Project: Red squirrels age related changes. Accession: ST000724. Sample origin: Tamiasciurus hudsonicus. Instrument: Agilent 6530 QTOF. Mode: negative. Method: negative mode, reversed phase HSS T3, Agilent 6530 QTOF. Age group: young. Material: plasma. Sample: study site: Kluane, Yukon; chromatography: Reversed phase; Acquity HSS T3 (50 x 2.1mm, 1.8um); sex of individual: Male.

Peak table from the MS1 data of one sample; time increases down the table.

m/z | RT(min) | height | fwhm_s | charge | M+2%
816.512 | 22.20 | 4.6e3 | 3 | 1 | -
598.291 | 22.20 | 3.7e3 | 3 | - | -
676.304 | 22.20 | 3.1e3 | 5 | - | -
351.251 | 22.20 | 2.1e3 | 5 | 1 | -
947.610 | 22.20 | 1.9e3 | 3 | - | -
864.550 | 22.20 | 1.5e3 | 8 | - | -
397.294 | 22.21 | 4.0e3 | 2 | - | -
435.237 | 22.21 | 1.6e3 | 4 | - | -
413.219 | 22.21 | 1.5e3 | 2 | - | -
257.212 | 22.22 | 4.2e3 | 3 | - | -
427.192 | 22.22 | 2.0e3 | 5 | - | -
620.316 | 22.22 | 1.3e3 | 5 | - | -
297.160 | 22.22 | 1.3e3 | 5 | - | -
666.278 | 22.22 | 1.2e3 | 3 | - | -
624.283 | 22.22 | 1.2e3 | 7 | - | -
375.253 | 22.23 | 6.8e3 | 3 | - | -
323.174 | 22.23 | 5.3e3 | 7 | - | -
317.211 | 22.23 | 4.5e3 | 4 | 1 | -
281.172 | 22.23 | 2.7e3 | 3 | - | -
342.115 | 22.23 | 2.2e3 | 3 | - | -
163.897 | 22.23 | 1.9e3 | 6 | - | -
331.261 | 22.23 | 1.8e3 | 3 | - | -
429.208 | 22.23 | 1.2e3 | 4 | - | -
361.120 | 22.23 | 1.2e3 | 2 | - | -
580.316 | 22.24 | 6.6e3 | 4 | - | -
389.162 | 22.24 | 3.5e3 | 6 | - | -
134.892 | 22.24 | 3.0e3 | 6 | - | -
319.160 | 22.24 | 2.2e3 | 6 | - | -
325.192 | 22.24 | 1.2e3 | 4 | - | -
658.334 | 22.24 | 3.2e3 | 3 | - | -
369.238 | 22.24 | 2.7e3 | 12 | - | -
582.316 | 22.24 | 2.5e3 | 3 | - | -
180.972 | 22.24 | 1.4e3 | 5 | - | -
882.581 | 22.24 | 1.3e3 | 3 | 1 | -
380.264 | 22.24 | 1.2e3 | 5 | - | -
131.944 | 22.25 | 5.0e3 | 6 | - | -
551.360 | 22.25 | 3.5e3 | 5 | - | -
98.939 | 22.25 | 1.9e3 | 5 | - | -
102.948 | 22.25 | 1.8e3 | 3 | - | -
119.908 | 22.25 | 1.5e3 | 6 | - | -
667.410 | 22.25 | 1.3e3 | 7 | - | -
242.943 | 22.25 | 1.2e3 | 5 | - | -
681.388 | 22.26 | 6.6e3 | 3 | 1 | -
381.260 | 22.26 | 4.8e3 | 5 | 1 | -
385.237 | 22.26 | 4.5e3 | 2 | - | -
319.263 | 22.26 | 4.2e3 | 3 | - | -
174.955 | 22.26 | 3.9e3 | 6 | - | -
399.235 | 22.26 | 2.9e3 | 3 | - | -
851.483 | 22.26 | 2.3e3 | 2 | - | -
128.949 | 22.26 | 2.2e3 | 7 | - | -
132.940 | 22.26 | 1.9e3 | 7 | - | -
136.893 | 22.26 | 1.7e3 | 4 | - | -
118.927 | 22.26 | 1.2e3 | 7 | - | -
333.221 | 22.27 | 7.0e3 | 8 | 1 | -
502.294 | 22.27 | 4.9e3 | 4 | - | -
397.170 | 22.27 | 2.5e3 | 5 | - | -
433.221 | 22.27 | 2.1e3 | 4 | - | -
355.203 | 22.27 | 1.9e3 | 3 | - | -
416.145 | 22.27 | 1.8e3 | 3 | - | -
398.173 | 22.27 | 1.3e3 | 5 | - | -
733.383 | 22.27 | 1.3e3 | 2 | - | -
411.308 | 22.27 | 1.3e3 | 6 | - | -
393.283 | 22.27 | 1.3e3 | 8 | - | -
215.032 | 22.27 | 1.2e3 | 5 | - | -
577.374 | 22.28 | 6.9e3 | 3 | - | -
614.347 | 22.28 | 6.8e3 | 3 | 1 | -
858.587 | 22.28 | 6.2e3 | 2 | 1 | 51
598.292 | 22.28 | 5.3e3 | 2 | - | -
676.309 | 22.28 | 5.1e3 | 2 | 1 | -
817.514 | 22.28 | 3.2e3 | 7 | - | -
670.290 | 22.28 | 2.0e3 | 4 | - | -
599.309 | 22.28 | 1.5e3 | 9 | - | -
738.280 | 22.28 | 1.3e3 | 3 | - | -
744.295 | 22.28 | 1.3e3 | 6 | - | -
612.262 | 22.29 | 6.5e3 | 7 | - | -
376.156 | 22.29 | 5.5e3 | 3 | - | -
426.173 | 22.29 | 5.2e3 | 3 | - | -
487.296 | 22.29 | 4.9e3 | 3 | 1 | -
511.294 | 22.29 | 3.0e3 | 3 | - | -
409.276 | 22.29 | 2.2e3 | 3 | - | -
343.247 | 22.29 | 1.8e3 | 5 | - | -
461.326 | 22.29 | 1.7e3 | 2 | - | -
617.471 | 22.29 | 1.4e3 | 4 | - | -
697.419 | 22.29 | 6.8e3 | 2 | 1 | -
445.175 | 22.29 | 4.9e3 | 2 | - | -
629.518 | 22.29 | 4.4e3 | 3 | 1 | -
643.534 | 22.29 | 3.5e3 | 4 | 1 | -
714.511 | 22.30 | 1.2e3 | 5 | - | -
951.632 | 22.31 | 4.1e3 | 4 | - | -
343.084 | 22.31 | 2.0e3 | 3 | - | -
255.231 | 22.31 | 1.8e3 | 6 | - | -
271.228 | 22.32 | 7.2e3 | 5 | 1 | -
661.434 | 22.32 | 5.3e3 | 4 | 1 | -
597.449 | 22.32 | 1.8e3 | 2 | 1 | -
766.554 | 22.32 | 1.3e3 | 2 | - | -
701.345 | 22.33 | 5.3e3 | 2 | - | -
627.282 | 22.33 | 3.0e3 | 7 | 1 | -
931.547 | 22.33 | 1.9e3 | 2 | - | -
770.534 | 22.33 | 1.3e3 | 3 | - | -
327.255 | 22.34 | 5.4e3 | 3 | 1 | -
271.227 | 22.34 | 5.1e3 | 5 | 1 | -
520.269 | 22.34 | 2.7e3 | 3 | - | -
621.401 | 22.34 | 2.5e3 | 2 | - | -
295.228 | 22.34 | 2.3e3 | 4 | - | -
821.560 | 22.34 | 1.7e3 | 3 | - | -
343.189 | 22.34 | 1.3e3 | 3 | - | -
822.574 | 22.34 | 1.2e3 | 3 | 1 | -
682.346 | 22.34 | 1.2e3 | 2 | - | -
973.626 | 22.34 | 4.3e3 | 3 | 1 | 24
844.552 | 22.34 | 3.8e3 | 3 | 1 | -
413.272 | 22.34 | 3.7e3 | 4 | - | -
428.131 | 22.34 | 2.3e3 | 3 | - | -
610.325 | 22.34 | 1.7e3 | 7 | - | -
806.503 | 22.34 | 1.7e3 | 7 | 1 | -
472.161 | 22.34 | 1.5e3 | 2 | - | -
997.626 | 22.35 | 3.8e3 | 3 | 1 | -
389.269 | 22.35 | 1.6e3 | 7 | - | -
599.307 | 22.35 | 1.5e3 | 4 | - | -
676.302 | 22.36 | 5.9e3 | 4 | 1 | -
598.292 | 22.36 | 3.3e3 | 5 | - | -
423.311 | 22.36 | 3.3e3 | 4 | 1 | -
313.273 | 22.36 | 2.8e3 | 5 | - | -
173.928 | 22.36 | 2.2e3 | 10 | - | -
662.275 | 22.36 | 2.1e3 | 4 | 1 | -
129.936 | 22.36 | 2.1e3 | 10 | - | -
866.528 | 22.36 | 1.6e3 | 4 | 1 | -
600.294 | 22.36 | 1.5e3 | 5 | - | -
800.511 | 22.37 | 5.8e3 | 5 | 1 | -
850.528 | 22.37 | 3.5e3 | 4 | 1 | 25
259.147 | 22.37 | 2.1e3 | 3 | - | -
648.307 | 22.37 | 1.9e3 | 4 | - | -
670.397 | 22.37 | 1.9e3 | 3 | 1 | -
744.294 | 22.37 | 1.5e3 | 4 | 1 | -
380.131 | 22.37 | 1.5e3 | 3 | - | -
321.334 | 22.37 | 1.3e3 | 8 | - | -
136.893 | 22.37 | 1.3e3 | 4 | - | -
460.286 | 22.38 | 3.0e3 | 3 | 1 | -
578.347 | 22.38 | 3.0e3 | 3 | 1 | -
134.892 | 22.38 | 2.1e3 | 6 | - | -
163.897 | 22.38 | 2.0e3 | 4 | - | -
588.330 | 22.38 | 1.7e3 | 3 | - | -
666.276 | 22.38 | 1.4e3 | 5 | - | -
447.308 | 22.38 | 1.3e3 | 4 | - | -
367.243 | 22.39 | 6.1e3 | 2 | - | -
381.260 | 22.39 | 5.0e3 | 4 | - | -
682.335 | 22.39 | 4.7e3 | 2 | - | -
241.216 | 22.39 | 3.5e3 | 4 | - | -
874.526 | 22.39 | 3.4e3 | 3 | 1 | -
101.935 | 22.39 | 2.8e3 | 20 | - | -
369.243 | 22.39 | 2.4e3 | 5 | - | -
363.140 | 22.39 | 2.0e3 | 3 | - | -
389.156 | 22.39 | 1.9e3 | 5 | - | -
119.908 | 22.39 | 1.7e3 | 5 | - | -
409.303 | 22.39 | 1.7e3 | 2 | - | -
864.559 | 22.39 | 1.6e3 | 5 | 1 | -
686.283 | 22.39 | 1.5e3 | 3 | - | -
672.309 | 22.39 | 1.5e3 | 3 | - | -
145.926 | 22.39 | 1.4e3 | 6 | - | -
700.296 | 22.39 | 1.3e3 | 3 | - | -
441.155 | 22.39 | 1.3e3 | 3 | - | -
550.353 | 22.39 | 5.9e3 | 3 | - | -
317.212 | 22.39 | 3.3e3 | 4 | 1 | -
174.955 | 22.39 | 2.8e3 | 5 | - | -
594.287 | 22.39 | 2.0e3 | 2 | - | -
341.271 | 22.39 | 1.9e3 | 4 | - | -
375.254 | 22.39 | 1.9e3 | 5 | 1 | -
412.157 | 22.39 | 1.6e3 | 3 | - | -
313.170 | 22.39 | 1.5e3 | 7 | - | -
358.102 | 22.39 | 1.5e3 | 2 | - | -
339.128 | 22.39 | 1.4e3 | 2 | - | -
802.518 | 22.39 | 1.3e3 | 6 | - | -
544.325 | 22.40 | 3.2e3 | 3 | 1 | -
745.559 | 22.40 | 3.1e3 | 3 | 1 | -
368.130 | 22.40 | 2.8e3 | 3 | - | -
387.134 | 22.40 | 1.7e3 | 3 | - | -
585.491 | 22.40 | 1.7e3 | 4 | - | -
571.477 | 22.40 | 1.5e3 | 3 | - | -
814.531 | 22.40 | 1.3e3 | 3 | - | -
505.353 | 22.41 | 3.8e3 | 4 | - | -
842.525 | 22.41 | 3.2e3 | 6 | 1 | 20
760.549 | 22.41 | 1.8e3 | 2 | - | -
994.709 | 22.41 | 1.7e3 | 3 | 1 | -
652.293 | 22.42 | 7.4e3 | 6 | 1 | 16
638.278 | 22.42 | 5.4e3 | 7 | - | -
636.339 | 22.42 | 2.4e3 | 6 | - | -
465.311 | 22.43 | 2.9e3 | 3 | - | -
568.567 | 22.43 | 1.6e3 | 4 | - | -
637.438 | 22.43 | 1.4e3 | 8 | - | -
463.295 | 22.44 | 3.4e3 | 10 | - | -
421.202 | 22.44 | 1.6e3 | 3 | - | -
984.649 | 22.44 | 1.4e3 | 3 | - | -
399.276 | 22.44 | 5.4e3 | 4 | - | -
906.587 | 22.44 | 1.6e3 | 3 | 1 | -
281.249 | 22.44 | 1.2e3 | 5 | - | -
385.239 | 22.45 | 3.5e3 | 4 | 1 | -
389.253 | 22.45 | 3.1e3 | 2 | - | -
639.282 | 22.45 | 2.5e3 | 6 | - | -
696.305 | 22.45 | 2.4e3 | 6 | - | -
957.600 | 22.45 | 1.8e3 | 4 | - | -
578.219 | 22.45 | 1.4e3 | 4 | - | -
